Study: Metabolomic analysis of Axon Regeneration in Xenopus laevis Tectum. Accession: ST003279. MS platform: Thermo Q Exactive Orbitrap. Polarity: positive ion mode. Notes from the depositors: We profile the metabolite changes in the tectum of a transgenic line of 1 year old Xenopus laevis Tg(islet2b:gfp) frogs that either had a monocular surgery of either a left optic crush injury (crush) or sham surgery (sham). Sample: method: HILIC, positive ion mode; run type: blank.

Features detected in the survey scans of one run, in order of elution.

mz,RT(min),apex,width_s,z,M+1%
215.1246,0.10,4.5e4,5,-,-
167.1537,0.11,3.9e5,6,-,-
298.3092,0.13,3.9e5,6,-,-
105.1103,0.13,3.9e5,4,1,4
87.1000,0.13,1.4e5,4,-,-
95.0605,0.13,1.0e5,4,-,-
69.0452,0.13,7.2e4,4,-,-
103.0947,0.13,5.9e4,4,-,-
279.0921,0.19,4.2e5,4,1,18
282.3143,0.19,3.7e5,4,1,18
352.1808,0.19,3.3e5,4,1,23
87.1000,0.19,3.2e5,4,-,-
300.3247,0.19,3.2e5,4,1,21
83.0607,0.19,3.1e5,4,1,6
263.0878,0.19,3.0e5,4,1,20
360.3608,0.19,3.0e5,4,1,27
353.1437,0.19,2.9e5,4,1,23
102.1278,0.19,2.2e5,4,1,5
305.1557,0.19,2.1e5,4,1,12
139.1225,0.19,2.0e5,4,-,-
95.0605,0.19,1.9e5,4,-,-
103.0947,0.19,1.8e5,4,-,-
261.1297,0.19,1.5e5,4,-,-
118.1224,0.19,1.4e5,4,-,-
324.1497,0.19,1.4e5,4,1,22
69.0452,0.19,1.4e5,4,-,-
79.9901,0.19,1.2e5,4,-,-
203.1746,0.19,1.2e5,4,1,8
111.0916,0.19,1.1e5,4,-,-
277.1129,0.19,1.1e5,4,1,18
123.0788,0.19,1.0e5,4,-,-
100.1122,0.19,1.0e5,4,-,-
132.1015,0.19,9.9e4,4,-,-
81.0451,0.19,9.7e4,4,-,-
94.0653,0.19,9.3e4,4,-,-
597.3373,0.19,8.9e4,4,1,42
553.3112,0.19,8.1e4,4,1,26
318.2778,0.19,7.8e4,4,1,22
296.2934,0.19,7.7e4,4,1,18
116.1068,0.19,7.7e4,4,-,-
89.1156,0.19,7.7e4,4,-,-
631.2982,0.19,7.7e4,4,1,31
320.2879,0.19,7.7e4,4,-,-
493.3114,0.19,7.6e4,4,1,33
365.1555,0.19,7.4e4,4,-,-
587.2721,0.19,7.3e4,4,1,33
675.3243,0.19,7.0e4,4,1,33
108.0807,0.19,6.8e4,4,-,-
331.2076,0.19,6.7e4,4,1,16
527.2724,0.19,6.7e4,4,1,29
242.2831,0.19,6.7e4,4,-,-
641.3635,0.19,6.6e4,4,1,33
153.1380,0.19,6.5e4,4,-,-
409.1816,0.19,6.4e4,4,-,-
119.1177,0.19,6.2e4,4,-,-
312.2882,0.19,6.2e4,4,1,13
537.3375,0.19,6.2e4,4,1,29
543.2460,0.19,6.0e4,4,1,25
313.1971,0.19,5.9e4,4,1,23
101.1074,0.19,5.7e4,4,-,-
270.2779,0.19,5.6e4,4,1,20
509.2854,0.19,5.4e4,4,-,-
483.2463,0.19,5.2e4,4,1,27
371.0906,0.19,5.2e4,4,-,-
685.3893,0.19,5.1e4,4,1,36
97.0761,0.19,5.0e4,4,-,-
348.3245,0.19,5.0e4,4,-,-
453.2075,0.19,4.9e4,4,-,-
277.1037,0.19,4.9e4,4,-,-
302.2829,0.19,4.8e4,4,-,-
90.9768,0.19,4.7e4,4,-,-
321.1295,0.19,4.7e4,4,-,-
449.2854,0.19,4.6e4,4,1,25
571.2983,0.19,4.4e4,4,1,20
285.3269,0.19,4.4e4,4,-,-
106.0651,0.19,4.4e4,4,-,-
472.3613,0.19,4.3e4,4,-,-
113.1072,0.29,4.5e5,2,1,11
83.0606,0.31,4.7e5,4,1,5
282.3141,0.31,4.1e5,6,1,18
263.0875,0.31,3.9e5,6,1,18
300.3245,0.31,3.9e5,6,1,18
360.3605,0.31,3.2e5,6,1,27
233.2001,0.31,3.1e5,6,1,15
353.1435,0.31,3.0e5,6,1,24
139.1223,0.31,2.9e5,6,1,7
125.1069,0.31,2.7e5,6,1,6
217.1036,0.31,2.7e5,5,1,7
344.2261,0.31,2.6e5,7,1,16
318.2905,0.31,2.6e5,6,1,18
305.1554,0.31,2.2e5,6,1,13
300.2002,0.31,2.2e5,7,1,13
388.2520,0.31,2.2e5,7,1,13
532.3818,0.31,2.0e5,7,1,33
79.9900,0.31,2.0e5,4,-,-
324.1495,0.31,2.0e5,4,1,24
261.1295,0.31,2.0e5,6,1,9
273.1658,0.31,1.9e5,6,1,14
576.4078,0.31,1.8e5,7,1,33
566.3426,0.31,1.8e5,7,1,26
69.0452,0.31,1.8e5,4,-,-
203.1744,0.31,1.7e5,5,1,7
620.4338,0.31,1.6e5,7,1,32
610.3687,0.31,1.6e5,7,1,39
81.0450,0.31,1.5e5,6,-,-
196.2051,0.31,1.5e5,7,1,15
432.2782,0.31,1.4e5,8,1,22
328.2312,0.31,1.4e5,5,1,16
346.3086,0.31,1.4e5,6,1,23
488.3557,0.31,1.3e5,7,1,32
277.1126,0.31,1.3e5,6,1,17
111.0915,0.31,1.3e5,6,-,-
522.3167,0.31,1.2e5,7,1,26
337.1446,0.31,1.2e5,6,1,15
654.3946,0.31,1.2e5,7,1,41
349.1814,0.31,1.2e5,6,1,16
144.9815,0.31,1.1e5,6,-,-
182.1895,0.31,1.1e5,7,1,11
130.1585,0.31,1.1e5,6,1,8
326.3764,0.31,1.0e5,6,1,22
153.1379,0.31,9.7e4,6,-,-
119.1176,0.31,9.4e4,6,-,-
318.2775,0.31,9.2e4,6,1,27
698.4207,0.31,9.1e4,6,1,41
296.2932,0.31,8.9e4,6,1,21
240.1793,0.31,8.9e4,5,-,-
141.1380,0.31,8.9e4,6,-,-
393.2073,0.31,8.7e4,6,1,17
476.3042,0.31,8.5e4,7,1,20
215.1244,0.31,8.5e4,4,-,-
313.1968,0.31,8.5e4,6,1,13
208.1169,0.31,8.2e4,5,-,-
365.1553,0.31,8.1e4,6,1,15
372.2572,0.31,8.1e4,6,1,21
664.4597,0.31,7.9e4,7,1,41
587.2717,0.31,7.8e4,6,1,34
321.1293,0.31,7.2e4,6,1,23
212.1482,0.31,6.7e4,6,-,-
242.2829,0.31,6.6e4,6,1,22
409.1812,0.31,6.5e4,6,1,17
114.1275,0.31,6.5e4,6,-,-
478.2906,0.31,6.4e4,7,1,21
312.2880,0.31,6.2e4,6,1,19
308.2416,0.31,6.1e4,5,1,17
146.9796,0.31,6.0e4,5,-,-
641.3629,0.31,5.9e4,6,1,28
233.0774,0.31,5.9e4,6,-,-
527.2719,0.31,5.9e4,6,1,24
155.1438,0.31,5.9e4,6,-,-
472.3608,0.31,5.8e4,6,1,24
368.4231,0.31,5.7e4,6,1,26
314.3036,0.31,5.5e4,6,-,-
277.1035,0.31,5.4e4,6,-,-
708.4858,0.31,5.3e4,7,1,44
685.3890,0.31,4.9e4,6,1,32
173.0777,0.31,4.8e4,4,-,-
371.0903,0.31,4.8e4,6,1,26
437.2335,0.31,4.8e4,6,1,19
742.4468,0.31,4.7e4,7,1,37
158.1532,0.31,4.7e4,6,-,-
483.2458,0.31,4.7e4,6,1,38
520.3302,0.31,4.6e4,7,1,28
516.3868,0.31,4.6e4,5,1,22
301.0735,0.31,4.5e4,6,-,-
91.0542,0.31,4.5e4,6,-,-
374.3397,0.31,4.3e4,5,-,-
571.2979,0.31,4.3e4,6,1,31
366.2902,0.31,4.3e4,6,1,26
338.2591,0.31,4.3e4,6,1,20
172.1687,0.31,4.2e4,6,-,-
102.1277,0.32,2.6e5,6,1,5
118.0860,0.32,2.3e5,6,-,-
103.0947,0.32,2.0e5,6,1,7
118.1224,0.32,2.0e5,6,1,7
132.1014,0.32,1.6e5,6,1,7
100.1121,0.32,1.4e5,6,1,7
123.0787,0.32,1.3e5,6,-,-
116.1067,0.32,1.3e5,6,-,-
228.2675,0.32,1.3e5,6,1,15
94.0652,0.32,1.0e5,6,1,14
90.9768,0.32,1.0e5,6,-,-
597.3368,0.32,7.9e4,6,1,33
108.0806,0.32,7.6e4,6,-,-
631.2977,0.32,7.6e4,6,1,31
493.3110,0.32,7.3e4,6,1,28
331.2073,0.32,7.3e4,6,1,15
553.3108,0.32,7.2e4,6,1,40
270.2778,0.32,7.0e4,6,1,22
97.0761,0.32,6.7e4,6,-,-
101.1074,0.32,6.1e4,6,-,-
195.1218,0.32,6.1e4,5,-,-
543.2458,0.32,5.2e4,6,1,24
537.3370,0.32,5.2e4,6,1,27
509.2850,0.32,4.9e4,6,1,23
449.2849,0.32,4.8e4,6,1,19
348.3242,0.32,4.6e4,6,1,29
251.1840,0.32,4.5e4,6,-,-
160.1324,0.32,4.2e4,6,-,-
95.0605,0.34,2.2e5,6,1,5
284.3375,0.34,7.2e4,5,1,25
105.1039,0.34,6.9e4,6,-,-
675.3238,0.34,5.7e4,6,1,36
86.0982,0.34,5.7e4,4,-,-
113.1072,0.49,3.9e5,3,-,-
146.1169,0.49,3.5e5,3,1,12
324.1496,0.49,1.4e5,9,1,23
69.0452,0.49,7.0e4,5,-,-
87.1000,0.52,2.7e5,4,-,-
95.0605,0.52,1.8e5,4,-,-
102.1277,0.52,1.7e5,5,1,7
118.1224,0.52,1.3e5,5,-,-
90.9768,0.52,1.1e5,4,-,-
132.1014,0.52,1.1e5,4,-,-
123.0788,0.52,1.0e5,4,-,-
100.1121,0.52,9.8e4,5,-,-
81.0450,0.52,8.8e4,5,-,-
116.1068,0.52,8.4e4,5,-,-
94.0652,0.52,7.7e4,4,-,-
104.9922,0.52,7.0e4,7,-,-
119.1176,0.52,5.0e4,5,-,-
108.0807,0.52,4.7e4,8,-,-
97.0761,0.52,4.7e4,5,-,-
105.1039,0.52,4.4e4,5,-,-
101.1074,0.52,4.3e4,4,-,-
105.0423,0.55,3.4e5,14,-,-
79.9901,0.55,9.5e4,8,-,-
263.0877,0.58,5.0e5,4,1,17
282.3142,0.58,4.8e5,4,1,18
217.1037,0.58,4.5e5,4,1,8
300.3246,0.58,4.5e5,4,1,19
139.1224,0.58,4.2e5,4,1,7
125.1070,0.58,3.6e5,4,1,6
233.2002,0.58,3.5e5,4,1,17
360.3607,0.58,3.4e5,9,-,-
353.1437,0.58,3.3e5,9,1,30
273.1659,0.58,3.1e5,4,1,13
261.1296,0.58,3.0e5,4,1,8
305.1556,0.58,2.8e5,4,1,12
118.0860,0.58,2.6e5,4,-,-
132.1014,0.58,2.4e5,4,-,-
118.1224,0.58,2.4e5,4,-,-
196.2052,0.58,1.7e5,9,-,-
349.1816,0.58,1.7e5,8,-,-
203.1746,0.58,1.7e5,4,-,-
277.1128,0.58,1.7e5,4,1,17
337.1447,0.58,1.6e5,4,1,19
228.2676,0.58,1.6e5,4,1,14
144.9815,0.58,1.6e5,4,-,-
346.3088,0.58,1.6e5,4,1,22
141.1380,0.58,1.4e5,4,-,-
116.1068,0.58,1.3e5,4,-,-
111.0916,0.58,1.3e5,4,-,-
488.3560,0.58,1.3e5,10,-,-
215.1244,0.58,1.2e5,4,-,-
119.1176,0.58,1.2e5,4,-,-
153.1380,0.58,1.2e5,4,-,-
318.2777,0.58,1.2e5,4,1,17
328.2314,0.58,1.1e5,9,1,16
130.1586,0.58,1.1e5,4,-,-
168.1569,0.58,1.1e5,4,-,-
326.3766,0.58,1.1e5,4,1,19
240.1794,0.58,1.1e5,4,-,-
313.1970,0.58,1.0e5,4,1,17
296.2932,0.58,9.9e4,4,-,-
365.1554,0.58,9.6e4,4,-,-
90.9768,0.58,9.6e4,4,-,-
331.2074,0.58,9.3e4,4,-,-
195.1219,0.58,8.9e4,4,-,-
208.1171,0.58,8.6e4,4,-,-
321.1293,0.58,8.5e4,4,-,-
312.2881,0.58,8.5e4,4,1,15
155.1438,0.58,8.4e4,4,-,-
587.2719,0.58,8.2e4,4,1,31
597.3371,0.58,8.1e4,4,1,30
233.0775,0.58,8.1e4,4,-,-
493.3112,0.58,8.0e4,9,1,27
270.2779,0.58,7.9e4,4,-,-
409.1813,0.58,7.8e4,4,-,-
631.2980,0.58,7.8e4,4,1,36
242.2831,0.58,7.6e4,9,1,17
553.3110,0.58,7.6e4,4,-,-
173.0777,0.58,7.2e4,4,-,-
277.1036,0.58,7.1e4,4,-,-
251.1841,0.58,7.0e4,4,-,-
146.9797,0.58,6.9e4,4,-,-
449.2850,0.58,6.8e4,4,1,18
527.2722,0.58,6.4e4,8,1,31
129.1382,0.58,6.3e4,4,-,-
114.1276,0.58,6.2e4,4,-,-
641.3631,0.58,6.2e4,4,1,43
483.2461,0.58,6.1e4,4,1,20
239.1478,0.58,6.1e4,4,-,-
160.1325,0.58,6.0e4,4,-,-
158.1533,0.58,6.0e4,4,-,-
675.3239,0.58,5.8e4,4,1,34
537.3373,0.58,5.8e4,8,-,-
453.2073,0.58,5.8e4,4,-,-
533.3854,0.58,5.7e4,10,-,-
372.2574,0.58,5.7e4,9,-,-
314.3037,0.58,5.7e4,4,-,-
371.0905,0.58,5.6e4,9,1,19
348.3245,0.58,5.6e4,4,1,28
567.3463,0.58,5.3e4,10,1,11
127.1226,0.58,5.3e4,4,-,-
472.3611,0.58,5.2e4,9,1,29
172.1688,0.58,5.2e4,5,-,-
543.2459,0.58,5.1e4,4,1,29
509.2851,0.58,4.8e4,4,-,-
302.2828,0.58,4.8e4,4,-,-
255.1555,0.58,4.8e4,4,-,-
685.3892,0.58,4.5e4,4,-,-
91.0543,0.58,4.4e4,4,-,-
330.3138,0.58,4.4e4,4,-,-
581.3632,0.58,4.4e4,8,1,34
320.2932,0.58,4.4e4,4,-,-
285.2889,0.58,4.2e4,4,-,-
719.3498,0.58,4.2e4,4,1,35
217.1037,0.66,4.9e5,3,1,7
273.1659,0.66,3.5e5,3,1,13
324.1495,0.66,3.1e5,3,1,21
261.1296,0.66,3.1e5,3,1,12
118.0860,0.66,2.7e5,3,-,-
337.1446,0.66,2.5e5,3,1,22
118.1224,0.66,2.4e5,3,-,-
256.1742,0.66,2.1e5,3,1,10
203.1745,0.66,1.6e5,3,-,-
215.1245,0.66,1.6e5,4,-,-
284.2057,0.66,1.6e5,2,1,18
240.1794,0.66,1.5e5,3,-,-
144.9815,0.66,1.4e5,3,-,-
328.2313,0.66,1.4e5,3,-,-
313.1969,0.66,1.3e5,3,1,14
153.1379,0.66,1.2e5,3,-,-
119.1176,0.66,1.1e5,3,-,-
212.1483,0.66,1.1e5,3,-,-
195.1219,0.66,1.1e5,3,-,-
208.1170,0.66,1.0e5,3,-,-
308.2416,0.66,9.5e4,3,-,-
233.0775,0.66,9.1e4,3,-,-
147.1202,0.66,8.8e4,4,-,-
173.0777,0.66,8.7e4,4,-,-
277.1036,0.66,8.1e4,3,-,-
409.1813,0.66,8.0e4,8,1,15
255.1554,0.66,7.6e4,5,-,-
155.1438,0.66,7.4e4,3,-,-
127.1226,0.66,6.8e4,3,-,-
251.1841,0.66,6.6e4,3,-,-
483.2460,0.66,6.4e4,4,1,29
132.0028,0.66,6.0e4,4,-,-
296.2418,0.66,6.0e4,4,-,-
372.2572,0.66,5.9e4,3,-,-
336.2726,0.66,5.6e4,3,-,-
160.1325,0.66,5.5e4,4,-,-
129.1382,0.66,5.5e4,3,-,-
472.3609,0.66,5.4e4,3,1,29
301.0736,0.66,5.4e4,12,-,-
285.2888,0.66,5.1e4,3,-,-
250.2002,0.66,4.9e4,4,-,-
284.3191,0.66,4.8e4,4,-,-
122.0961,0.66,4.8e4,4,-,-
258.2778,0.66,4.6e4,3,-,-
506.3219,0.66,4.4e4,3,-,-
228.2312,0.66,4.4e4,3,-,-
306.1588,0.66,4.3e4,3,-,-
172.1688,0.66,4.2e4,3,-,-
95.0604,0.69,3.1e5,4,-,-
87.0999,0.69,2.7e5,4,-,-
103.0947,0.69,1.6e5,4,-,-
94.0652,0.69,6.9e4,4,-,-
675.3238,0.69,6.3e4,7,-,-
89.1156,0.69,6.1e4,4,-,-
105.1039,0.69,5.9e4,4,-,-
101.1074,0.69,5.7e4,4,-,-
685.3890,0.69,5.3e4,4,-,-
108.0806,0.69,4.6e4,7,-,-
233.2001,0.73,4.6e5,4,-,-
217.1037,0.73,4.3e5,4,1,8
353.1436,0.73,4.0e5,17,-,-
118.0860,0.73,3.5e5,4,-,-
273.1659,0.73,3.0e5,4,1,13
132.1014,0.73,2.9e5,4,-,-
118.1224,0.73,2.8e5,4,-,-
144.9815,0.73,2.7e5,4,-,-
300.2002,0.73,2.7e5,20,1,12
261.1296,0.73,2.4e5,4,-,-
346.3087,0.73,2.3e5,4,-,-
141.1380,0.73,2.3e5,4,-,-
277.1128,0.73,2.2e5,4,1,18
196.2051,0.73,2.1e5,4,1,11
203.1745,0.73,2.0e5,4,-,-
337.1446,0.73,1.9e5,4,-,-
116.1068,0.73,1.7e5,4,-,-
153.1380,0.73,1.5e5,4,-,-
318.2776,0.73,1.5e5,4,-,-
182.1896,0.73,1.4e5,4,-,-
119.1176,0.73,1.4e5,4,-,-
195.1219,0.73,1.3e5,4,-,-
296.2932,0.73,1.3e5,4,-,-
240.1794,0.73,1.2e5,4,-,-
270.2778,0.73,1.2e5,4,1,19
